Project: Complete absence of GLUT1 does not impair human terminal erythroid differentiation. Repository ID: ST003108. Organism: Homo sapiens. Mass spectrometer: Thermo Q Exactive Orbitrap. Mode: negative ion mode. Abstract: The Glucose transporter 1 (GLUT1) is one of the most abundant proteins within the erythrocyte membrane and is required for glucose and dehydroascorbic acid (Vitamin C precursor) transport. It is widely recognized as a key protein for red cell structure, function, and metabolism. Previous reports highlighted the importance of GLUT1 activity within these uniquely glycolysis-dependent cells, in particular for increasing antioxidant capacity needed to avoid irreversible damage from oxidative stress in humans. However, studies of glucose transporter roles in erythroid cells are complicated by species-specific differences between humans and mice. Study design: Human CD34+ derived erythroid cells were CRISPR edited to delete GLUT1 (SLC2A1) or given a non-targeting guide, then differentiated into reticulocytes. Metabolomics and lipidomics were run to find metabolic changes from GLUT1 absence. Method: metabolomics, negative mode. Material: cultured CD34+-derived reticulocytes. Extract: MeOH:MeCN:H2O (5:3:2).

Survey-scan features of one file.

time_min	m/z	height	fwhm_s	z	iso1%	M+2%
0.89	527.9701	3.5e3	15	-	-	-
0.89	304.8485	3.5e3	14	-	-	-
0.89	296.9193	3.2e3	19	-	-	-
0.89	296.8948	3.1e3	8	-	-	-
0.89	216.8629	2.9e3	12	-	-	-
0.89	124.0390	2.7e3	8	-	-	-
0.89	254.8585	2.5e3	11	-	-	-
0.89	166.9740	6.3e3	27	-	-	-
0.89	334.8590	5.5e3	12	-	-	-
0.89	372.8938	5.2e3	12	-	-	-
0.89	206.8972	4.8e3	34	-	-	-
0.89	324.9141	4.5e3	13	-	-	-
0.89	306.8643	3.7e3	12	-	-	-
0.89	396.8545	3.6e3	13	-	-	-
0.89	264.8690	3.0e3	5	-	-	-
0.89	348.8746	2.8e3	4	-	-	-
0.89	366.1088	2.6e3	4	-	-	-
0.89	274.8863	2.4e3	8	-	-	-
0.90	196.8993	9.7e3	24	-	-	-
0.90	505.9883	6.2e3	42	-	-	-
0.90	304.9062	5.2e3	12	-	-	-
0.90	442.8390	4.7e3	10	-	-	-
0.90	230.9471	3.7e3	8	-	-	-
0.90	330.8592	3.5e3	15	-	-	-
0.90	438.8649	3.2e3	15	-	-	-
0.90	406.9172	2.4e3	3	-	-	-
0.91	272.9008	1.2e4	20	-	-	-
0.91	278.8456	5.0e3	22	-	-	-
0.91	134.9243	4.9e3	19	-	-	-
0.91	123.9793	4.6e3	7	-	-	-
0.91	346.8332	3.3e3	15	-	-	-
0.91	135.9196	2.8e3	17	-	-	-
0.91	246.8977	2.7e3	29	-	-	-
0.91	92.9313	2.4e3	5	-	-	-
0.92	222.9024	9.0e3	21	-	-	-
0.92	146.9818	6.6e3	13	-	-	-
0.92	172.9848	3.3e3	18	-	-	-
0.92	144.9743	2.8e3	5	-	-	-
0.92	134.9422	2.7e3	11	-	-	-
0.92	440.8232	2.6e3	8	-	-	-
0.93	312.8933	6.5e3	17	-	-	-
0.93	116.9194	3.2e3	8	-	-	-
0.93	220.9182	2.4e3	47	-	-	-
0.93	344.8750	2.3e3	25	-	-	-
0.93	388.8685	2.3e3	6	-	-	-
0.93	167.0191	2.0e3	11	-	-	-
0.94	372.8358	3.1e3	14	-	-	-
0.95	159.9380	2.7e3	17	-	-	-
0.95	412.8282	2.2e3	5	-	-	-
0.95	110.0233	2.1e3	4	-	-	-
0.95	142.9740	3.0e4	11	-	-	-
0.95	288.8747	9.9e3	18	-	-	-
0.95	220.8867	9.5e3	31	-	-	-
0.95	100.9841	8.2e3	43	-	-	-
0.95	116.9581	8.0e3	32	-	-	-
0.95	212.8735	3.1e3	22	-	-	-
0.96	328.8672	5.2e3	19	-	-	-
0.96	118.9255	4.4e3	16	-	-	-
0.96	189.0160	3.3e3	7	-	-	-
0.96	158.9879	2.7e3	6	-	-	-
0.96	127.0387	2.4e3	11	-	-	-
0.96	400.8421	2.1e3	5	-	-	-
0.96	238.8699	1.7e3	5	-	-	-
0.97	354.9038	4.1e3	19	-	-	-
0.97	129.0179	2.3e3	6	-	-	-
0.97	161.0345	2.0e3	3	-	-	-
0.98	256.9266	6.1e3	31	-	-	-
0.98	219.0770	3.9e3	7	-	-	-
0.98	318.8383	3.5e3	24	-	-	-
0.98	408.8544	2.9e3	12	-	-	-
0.98	236.8609	2.7e3	22	-	-	-
0.98	410.8703	2.7e3	15	-	-	-
0.98	368.8362	2.6e3	12	-	-	-
0.98	346.9165	2.6e3	5	-	-	-
0.98	410.8126	2.4e3	5	-	-	-
0.98	282.9361	2.2e3	13	-	-	-
0.98	246.9212	2.1e3	19	-	-	-
0.98	172.0222	1.6e3	4	-	-	-
0.99	121.9426	3.0e3	41	-	-	-
0.99	394.8386	2.8e3	17	-	-	-
0.99	394.8963	2.7e3	15	-	-	-
0.99	261.0255	2.0e3	5	-	-	-
1.00	334.8971	2.2e3	7	-	-	-
1.00	82.0282	2.0e3	5	-	-	-
1.00	344.8411	1.9e3	7	-	-	-
1.01	222.8714	4.1e3	16	-	-	-
1.01	350.8703	3.8e3	23	-	-	-
1.01	280.8431	2.4e3	19	-	-	-
1.01	320.9136	2.2e3	5	-	-	-
1.01	194.8761	1.8e3	8	-	-	-
1.01	117.9272	2.5e4	17	-	-	-
1.01	134.9717	5.8e3	13	-	-	-
1.01	302.8644	4.5e3	11	-	-	-
1.01	392.1499	3.6e3	3	-	-	-
1.01	196.8684	1.8e3	6	-	-	-
1.01	254.8845	1.8e3	4	-	-	-
1.02	260.8796	8.3e3	25	-	-	-
1.02	256.9590	4.3e3	33	-	-	-
1.02	144.9222	3.5e3	16	-	-	-
1.02	144.9742	2.8e3	9	-	-	-
